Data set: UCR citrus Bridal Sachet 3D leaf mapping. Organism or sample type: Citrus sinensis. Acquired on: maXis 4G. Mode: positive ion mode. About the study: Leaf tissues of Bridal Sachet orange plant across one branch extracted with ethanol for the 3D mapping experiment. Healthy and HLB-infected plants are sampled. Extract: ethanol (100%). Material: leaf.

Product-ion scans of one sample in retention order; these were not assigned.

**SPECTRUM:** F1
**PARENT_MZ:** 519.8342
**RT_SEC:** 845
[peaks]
89.058 / 846
133.086 / 666
147.073 / 369
166.090 / 999
177.109 / 549
233.189 / 351
254.142 / 396
277.231 / 477
278.211 / 360
503.308 / 594
508.842 / 360
511.334 / 495
511.824 / 396
519.834 / 441

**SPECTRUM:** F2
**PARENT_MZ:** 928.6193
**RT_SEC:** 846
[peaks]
133.083 / 166
233.198 / 117
277.218 / 163
285.015 / 159
311.298 / 267
312.302 / 154
355.071 / 146
356.075 / 172
371.102 / 130
757.473 / 706
758.474 / 500
759.471 / 130
801.498 / 146
928.624 / 999

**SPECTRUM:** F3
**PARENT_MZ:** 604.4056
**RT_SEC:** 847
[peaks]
82.944 / 105
89.057 / 108
134.111 / 87
147.077 / 116
177.106 / 89
233.194 / 121
264.010 / 100
278.219 / 92
321.245 / 105
537.334 / 489
538.344 / 184
574.313 / 87
596.896 / 92
604.401 / 999

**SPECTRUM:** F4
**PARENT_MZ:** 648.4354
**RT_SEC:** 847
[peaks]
121.061 / 108
162.130 / 77
165.088 / 86
234.193 / 125
273.199 / 89
277.213 / 219
510.269 / 113
539.373 / 74
544.324 / 113
581.364 / 432
582.372 / 166
640.341 / 74
645.374 / 103
648.435 / 999

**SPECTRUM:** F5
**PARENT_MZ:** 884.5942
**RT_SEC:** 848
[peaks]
89.057 / 159
133.084 / 134
147.077 / 42
177.111 / 68
221.138 / 43
233.189 / 150
277.220 / 49
713.442 / 373
714.445 / 122
715.468 / 36
757.453 / 58
867.572 / 86
868.588 / 57
884.596 / 999

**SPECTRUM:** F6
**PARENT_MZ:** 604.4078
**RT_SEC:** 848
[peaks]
91.065 / 152
133.085 / 135
135.077 / 108
148.087 / 115
165.094 / 155
237.198 / 122
277.167 / 108
277.214 / 324
331.950 / 125
537.342 / 567
559.105 / 125
596.889 / 128
601.342 / 186
604.408 / 999

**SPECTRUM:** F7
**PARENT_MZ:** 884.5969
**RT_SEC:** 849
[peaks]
89.057 / 147
121.064 / 42
133.084 / 89
177.113 / 76
227.126 / 42
233.190 / 175
277.221 / 77
311.295 / 44
713.447 / 415
714.444 / 142
715.422 / 54
757.479 / 51
867.576 / 125
884.597 / 999

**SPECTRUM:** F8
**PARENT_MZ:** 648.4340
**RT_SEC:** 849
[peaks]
122.061 / 90
133.085 / 90
147.078 / 106
221.139 / 115
233.191 / 144
277.216 / 166
278.227 / 106
500.310 / 88
581.365 / 524
582.371 / 155
583.376 / 88
645.362 / 149
645.430 / 79
648.434 / 999

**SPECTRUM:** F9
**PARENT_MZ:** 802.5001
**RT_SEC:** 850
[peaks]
89.057 / 26
215.087 / 17
271.153 / 34
287.147 / 28
375.200 / 34
391.191 / 25
523.269 / 19
551.302 / 26
669.424 / 52
729.404 / 19
798.547 / 82
799.546 / 28
800.475 / 20
802.503 / 999

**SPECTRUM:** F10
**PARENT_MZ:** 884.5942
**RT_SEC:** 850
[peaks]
89.056 / 159
133.083 / 71
147.087 / 54
233.189 / 150
277.216 / 111
311.292 / 82
713.454 / 255
714.442 / 176
715.453 / 60
757.468 / 80
758.475 / 65
867.562 / 91
868.566 / 52
884.593 / 999

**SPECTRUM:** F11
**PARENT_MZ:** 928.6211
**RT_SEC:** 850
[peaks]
87.039 / 147
89.057 / 221
165.090 / 276
233.188 / 297
234.194 / 158
277.221 / 231
311.299 / 999
312.305 / 121
669.414 / 155
757.465 / 739
758.476 / 402
759.479 / 171
801.490 / 202
928.617 / 865

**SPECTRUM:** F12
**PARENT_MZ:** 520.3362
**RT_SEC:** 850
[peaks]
87.039 / 496
89.057 / 840
121.060 / 598
133.082 / 598
177.110 / 700
188.102 / 363
210.117 / 312
216.922 / 267
360.203 / 280
455.274 / 433
503.297 / 738
511.820 / 694
518.360 / 331
520.343 / 999

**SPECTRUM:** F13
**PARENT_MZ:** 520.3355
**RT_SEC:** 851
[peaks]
89.053 / 500
113.130 / 460
121.061 / 441
165.089 / 989
177.122 / 519
221.140 / 441
232.130 / 509
309.202 / 460
323.741 / 490
455.255 / 470
455.775 / 539
511.830 / 696
517.370 / 617
520.340 / 999

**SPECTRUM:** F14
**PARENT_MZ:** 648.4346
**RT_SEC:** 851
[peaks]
80.943 / 71
87.040 / 86
149.108 / 75
165.088 / 95
205.098 / 144
277.212 / 86
406.304 / 82
493.807 / 80
581.364 / 430
582.366 / 378
604.414 / 82
611.346 / 82
646.379 / 82
648.434 / 999

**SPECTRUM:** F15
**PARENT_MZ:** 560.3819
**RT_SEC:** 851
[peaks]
134.091 / 134
147.084 / 122
199.120 / 183
208.140 / 126
233.192 / 215
254.155 / 162
278.225 / 154
448.240 / 134
493.321 / 252
523.318 / 126
549.306 / 138
558.316 / 134
558.362 / 134
560.383 / 999

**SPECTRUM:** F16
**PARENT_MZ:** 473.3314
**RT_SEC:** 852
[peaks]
89.056 / 949
121.065 / 716
133.086 / 999
171.060 / 347
177.119 / 397
209.112 / 539
233.190 / 390
234.194 / 354
277.215 / 609
408.745 / 524
409.256 / 475
411.232 / 418
464.826 / 496
471.334 / 595

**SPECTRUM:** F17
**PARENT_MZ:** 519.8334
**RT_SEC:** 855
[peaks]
89.057 / 756
121.064 / 386
133.088 / 369
144.080 / 361
177.110 / 772
210.118 / 512
277.219 / 504
326.197 / 462
364.205 / 403
449.285 / 395
503.307 / 999
511.824 / 411
517.358 / 588
519.838 / 865

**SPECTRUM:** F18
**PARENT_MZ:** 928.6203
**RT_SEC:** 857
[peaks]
165.088 / 124
207.128 / 63
226.949 / 89
233.190 / 166
277.217 / 119
713.443 / 75
714.418 / 59
757.467 / 721
758.475 / 376
759.474 / 101
801.489 / 171
911.601 / 175
912.588 / 61
928.622 / 999

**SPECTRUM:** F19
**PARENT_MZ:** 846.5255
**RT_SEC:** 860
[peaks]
233.187 / 48
243.117 / 50
311.293 / 216
312.295 / 60
331.171 / 48
713.449 / 170
714.454 / 81
773.434 / 54
842.570 / 90
842.667 / 74
843.576 / 71
843.672 / 64
844.681 / 62
846.526 / 999

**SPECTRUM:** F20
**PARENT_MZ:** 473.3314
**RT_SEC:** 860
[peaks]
89.056 / 999
133.094 / 281
147.076 / 262
188.101 / 388
209.118 / 276
210.121 / 349
233.191 / 286
359.207 / 519
408.762 / 402
409.258 / 252
459.279 / 713
464.809 / 407
468.296 / 388
471.319 / 247

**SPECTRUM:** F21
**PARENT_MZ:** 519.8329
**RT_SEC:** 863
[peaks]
89.056 / 999
90.972 / 404
131.068 / 381
133.084 / 907
177.116 / 770
232.131 / 397
453.279 / 442
455.241 / 374
503.316 / 816
508.834 / 389
511.828 / 724
516.786 / 389
517.351 / 618
519.836 / 648

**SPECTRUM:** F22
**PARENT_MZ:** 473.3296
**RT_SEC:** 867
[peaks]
89.055 / 736
121.059 / 590
133.083 / 999
277.213 / 673
321.242 / 402
359.212 / 458
360.202 / 479
409.249 / 763
427.305 / 437
459.281 / 888
464.813 / 930
467.793 / 548
471.335 / 423
473.331 / 520

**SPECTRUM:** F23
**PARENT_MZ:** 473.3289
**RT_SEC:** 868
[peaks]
89.056 / 999
133.086 / 582
135.082 / 329
165.089 / 347
166.091 / 711
177.113 / 347
232.136 / 388
254.149 / 423
277.216 / 623
315.181 / 540
407.205 / 353
408.753 / 611
459.276 / 400
464.813 / 699

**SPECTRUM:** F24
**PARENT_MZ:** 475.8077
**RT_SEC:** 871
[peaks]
89.057 / 292
133.083 / 521
165.091 / 274
232.132 / 262
233.190 / 408
278.227 / 180
326.712 / 219
407.206 / 335
408.755 / 186
411.227 / 292
411.732 / 274
459.286 / 999
465.321 / 253
467.299 / 268

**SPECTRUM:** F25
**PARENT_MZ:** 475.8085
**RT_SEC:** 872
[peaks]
89.056 / 873
133.082 / 860
165.087 / 566
177.113 / 999
210.118 / 638
221.140 / 620
233.193 / 481
408.756 / 463
409.249 / 421
411.228 / 873
411.735 / 650
459.286 / 879
467.794 / 385
475.812 / 439

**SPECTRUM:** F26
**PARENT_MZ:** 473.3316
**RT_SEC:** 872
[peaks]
89.057 / 560
121.066 / 537
133.085 / 999
233.193 / 425
254.147 / 411
359.212 / 467
407.205 / 271
408.754 / 574
409.254 / 415
411.221 / 280
459.285 / 285
464.820 / 392
467.287 / 401
471.288 / 261

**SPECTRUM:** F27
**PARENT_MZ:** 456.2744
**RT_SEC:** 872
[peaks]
89.055 / 76
133.084 / 48
166.089 / 63
169.079 / 40
203.119 / 38
245.112 / 40
254.142 / 74
304.203 / 90
305.160 / 56
389.217 / 111
389.715 / 47
445.279 / 127
451.249 / 40
456.271 / 999

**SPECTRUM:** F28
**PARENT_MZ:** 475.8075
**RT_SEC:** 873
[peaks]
89.055 / 503
121.065 / 228
133.086 / 999
147.082 / 260
165.090 / 252
177.110 / 300
188.100 / 276
221.140 / 328
233.192 / 264
277.216 / 516
326.207 / 236
411.233 / 264
459.279 / 963
467.293 / 316

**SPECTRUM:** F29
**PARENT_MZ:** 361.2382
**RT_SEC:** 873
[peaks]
90.974 / 87
133.014 / 22
158.963 / 122
163.072 / 23
184.889 / 15
196.977 / 19
226.951 / 200
249.113 / 15
261.128 / 31
290.937 / 14
319.111 / 15
359.242 / 15
361.238 / 999

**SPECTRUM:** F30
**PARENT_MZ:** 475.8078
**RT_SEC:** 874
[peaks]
89.057 / 999
133.083 / 615
144.076 / 444
177.112 / 743
188.102 / 376
210.118 / 324
232.130 / 320
233.192 / 389
277.218 / 529
326.214 / 316
411.231 / 563
459.284 / 867
465.322 / 747
467.292 / 487

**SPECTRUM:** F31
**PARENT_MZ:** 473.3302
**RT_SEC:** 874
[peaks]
89.057 / 999
113.133 / 329
121.063 / 437
133.083 / 918
166.087 / 335
177.110 / 362
188.102 / 621
210.119 / 351
277.217 / 389
407.209 / 470
408.753 / 319
464.820 / 324
465.308 / 367
467.293 / 713

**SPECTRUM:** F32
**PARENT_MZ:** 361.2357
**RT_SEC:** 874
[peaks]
90.976 / 26
144.066 / 27
158.963 / 192
159.969 / 55
172.091 / 23
177.107 / 29
182.082 / 33
226.953 / 152
241.114 / 22
303.121 / 23
305.157 / 26
313.872 / 23
346.189 / 31
361.240 / 999

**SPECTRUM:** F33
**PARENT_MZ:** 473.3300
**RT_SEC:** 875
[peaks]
89.057 / 999
121.062 / 303
133.085 / 517
165.090 / 393
177.117 / 330
188.104 / 253
233.197 / 303
282.190 / 257
315.182 / 276
407.207 / 389
408.751 / 420
411.234 / 735
459.271 / 307
465.318 / 276

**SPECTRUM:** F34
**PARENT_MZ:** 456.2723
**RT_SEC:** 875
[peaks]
166.087 / 59
226.952 / 40
233.188 / 41
276.165 / 40
277.218 / 72
320.863 / 47
331.177 / 47
389.221 / 134
435.236 / 41
445.278 / 59
451.233 / 61
454.210 / 45
454.296 / 67
456.271 / 999

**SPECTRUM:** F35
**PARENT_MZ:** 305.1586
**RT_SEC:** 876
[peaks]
91.051 / 190
212.237 / 226
228.008 / 33
250.136 / 21
297.275 / 36
303.135 / 61
305.158 / 999

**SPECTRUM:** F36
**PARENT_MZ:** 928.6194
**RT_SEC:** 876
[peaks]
89.056 / 196
133.084 / 68
135.085 / 72
158.965 / 127
165.090 / 60
200.955 / 114
226.949 / 101
233.191 / 142
234.177 / 64
277.216 / 154
278.219 / 60
912.599 / 76
926.578 / 64
928.614 / 999

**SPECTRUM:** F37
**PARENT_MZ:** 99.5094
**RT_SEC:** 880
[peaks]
78.994 / 40
88.001 / 329
88.999 / 135
97.007 / 999
98.004 / 179

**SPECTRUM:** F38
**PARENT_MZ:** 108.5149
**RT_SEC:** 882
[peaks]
76.996 / 121
86.004 / 91
87.001 / 852
89.012 / 143
94.004 / 99
95.006 / 225
96.007 / 999
96.106 / 125
97.005 / 99
98.011 / 164
99.947 / 125
105.011 / 108
106.014 / 121

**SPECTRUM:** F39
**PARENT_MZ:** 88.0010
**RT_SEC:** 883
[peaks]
86.503 / 124
87.001 / 999

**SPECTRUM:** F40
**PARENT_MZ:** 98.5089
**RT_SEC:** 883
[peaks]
86.004 / 61
87.000 / 999
87.063 / 44
88.002 / 94
96.006 / 642
97.007 / 463

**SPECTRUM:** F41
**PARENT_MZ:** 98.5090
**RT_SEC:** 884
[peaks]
86.003 / 73
87.001 / 999
88.002 / 155
90.942 / 67
96.006 / 712
97.007 / 290

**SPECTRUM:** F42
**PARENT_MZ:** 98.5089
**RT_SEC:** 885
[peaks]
87.001 / 853
88.000 / 105
96.006 / 999
97.006 / 327

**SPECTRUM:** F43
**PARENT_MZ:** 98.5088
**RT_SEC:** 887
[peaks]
77.996 / 123
87.000 / 991
88.014 / 50
95.009 / 63
96.006 / 999
97.006 / 315

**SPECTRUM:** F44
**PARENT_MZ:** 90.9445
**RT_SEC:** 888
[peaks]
79.014 / 121
87.003 / 297
88.019 / 999
88.997 / 130

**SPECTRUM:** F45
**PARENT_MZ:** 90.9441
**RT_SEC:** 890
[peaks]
77.990 / 101
79.007 / 161
87.001 / 298
87.998 / 121
88.020 / 999
88.873 / 48
89.004 / 197
90.944 / 93

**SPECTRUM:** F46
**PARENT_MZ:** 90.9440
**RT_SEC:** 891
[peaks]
77.011 / 119
77.993 / 111
79.015 / 305
79.927 / 127
86.017 / 63
87.000 / 999
88.000 / 619
88.022 / 781
90.944 / 301

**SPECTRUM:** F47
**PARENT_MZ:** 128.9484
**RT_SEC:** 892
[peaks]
88.951 / 55
90.942 / 165
105.012 / 125
105.960 / 205
106.962 / 95
108.954 / 75
118.938 / 145
124.950 / 90
128.949 / 999

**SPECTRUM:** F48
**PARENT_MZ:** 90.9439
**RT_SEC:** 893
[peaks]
79.009 / 41
85.018 / 124
87.000 / 999
87.113 / 131
88.000 / 255
88.021 / 214
88.999 / 103
90.940 / 121

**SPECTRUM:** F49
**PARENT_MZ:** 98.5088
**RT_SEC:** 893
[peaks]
86.002 / 50
87.001 / 999
88.000 / 43
95.010 / 52
96.006 / 780
97.005 / 99

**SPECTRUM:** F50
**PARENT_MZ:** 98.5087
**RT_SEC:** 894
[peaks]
86.002 / 44
87.000 / 999
96.006 / 881

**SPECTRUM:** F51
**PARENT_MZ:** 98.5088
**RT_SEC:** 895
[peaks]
77.995 / 87
87.000 / 999
95.009 / 44
96.006 / 836
97.006 / 49

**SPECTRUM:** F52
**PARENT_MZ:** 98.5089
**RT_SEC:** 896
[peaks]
77.996 / 101
87.000 / 999
90.944 / 64
96.006 / 950
97.007 / 106

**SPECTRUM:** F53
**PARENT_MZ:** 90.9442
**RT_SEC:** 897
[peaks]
77.992 / 74
87.000 / 999
88.001 / 421
88.018 / 188
90.944 / 114

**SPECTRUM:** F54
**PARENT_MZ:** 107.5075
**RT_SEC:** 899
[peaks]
77.995 / 111
87.000 / 999
88.007 / 88
88.924 / 77
90.945 / 195
95.854 / 63
95.967 / 129
96.004 / 236
96.080 / 88
99.946 / 417

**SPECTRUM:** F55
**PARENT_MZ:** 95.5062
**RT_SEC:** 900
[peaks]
86.002 / 79
87.001 / 999
87.986 / 47
90.949 / 121

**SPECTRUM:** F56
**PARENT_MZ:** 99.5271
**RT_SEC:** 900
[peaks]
78.994 / 60
87.001 / 999
88.000 / 94
90.947 / 192
96.007 / 456

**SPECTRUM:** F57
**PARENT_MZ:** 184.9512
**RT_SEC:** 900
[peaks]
90.944 / 241
100.940 / 183
106.935 / 96
113.962 / 608
115.959 / 112
128.938 / 112
134.963 / 137
141.956 / 337
148.978 / 166
159.969 / 999
159.995 / 108
160.969 / 204
163.938 / 291
181.950 / 312

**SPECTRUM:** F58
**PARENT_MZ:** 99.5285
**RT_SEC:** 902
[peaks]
77.994 / 215
87.000 / 999
90.944 / 116
96.002 / 239
